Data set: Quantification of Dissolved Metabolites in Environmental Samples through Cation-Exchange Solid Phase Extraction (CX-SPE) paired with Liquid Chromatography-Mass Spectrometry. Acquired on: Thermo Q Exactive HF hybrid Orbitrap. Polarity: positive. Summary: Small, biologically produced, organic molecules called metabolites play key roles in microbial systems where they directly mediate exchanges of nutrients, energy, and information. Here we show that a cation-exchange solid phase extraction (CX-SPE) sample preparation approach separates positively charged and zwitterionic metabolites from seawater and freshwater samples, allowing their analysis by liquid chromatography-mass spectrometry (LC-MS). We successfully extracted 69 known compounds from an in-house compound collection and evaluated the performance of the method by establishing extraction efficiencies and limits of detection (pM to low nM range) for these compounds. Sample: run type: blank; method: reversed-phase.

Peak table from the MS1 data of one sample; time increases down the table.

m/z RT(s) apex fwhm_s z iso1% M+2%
213.924 131 8.9e4 4 - - -
99.014 131 8.1e4 4 - - -
120.045 133 7.5e4 4 - - -
249.157 133 2.4e5 5 1 17 -
155.118 133 1.4e5 4 - - -
97.515 133 1.1e5 81 - - -
272.233 134 2.2e5 5 - - -
159.149 134 1.8e5 3 - - -
99.014 134 8.3e4 8 - - -
238.180 135 1.4e5 4 - - -
222.076 135 7.5e4 8 - - -
222.508 135 7.0e4 3 - - -
186.149 136 2.2e5 14 - - -
139.075 136 1.6e5 7 - - -
171.102 136 1.4e5 4 - - -
158.118 136 1.0e5 8 - - -
109.102 136 1.8e5 4 - - -
126.092 136 8.2e4 5 - - -
160.076 137 4.6e5 4 1 10 -
156.102 137 1.1e5 4 - - -
174.113 138 1.2e5 4 - - -
171.102 139 1.5e5 3 - - -
183.989 139 7.0e4 86 - - -
99.014 140 9.5e4 4 - - -
133.029 141 9.0e4 4 - - -
110.522 141 1.3e5 4 - - -
262.180 142 8.4e4 5 - - -
151.092 142 2.1e5 4 - - -
197.097 142 1.6e5 4 1 15 -
222.507 142 6.8e4 10 - - -
294.207 143 1.5e5 4 1 19 -
127.021 143 1.1e5 4 - - -
147.044 143 9.5e4 6 - - -
142.123 144 2.3e5 4 - - -
168.102 144 6.7e4 6 - - -
160.133 144 1.6e5 4 - - -
182.115 144 6.7e4 4 - - -
99.014 144 8.5e4 3 - - -
302.175 144 7.4e4 4 - - -
124.076 145 3.0e5 6 1 8 -
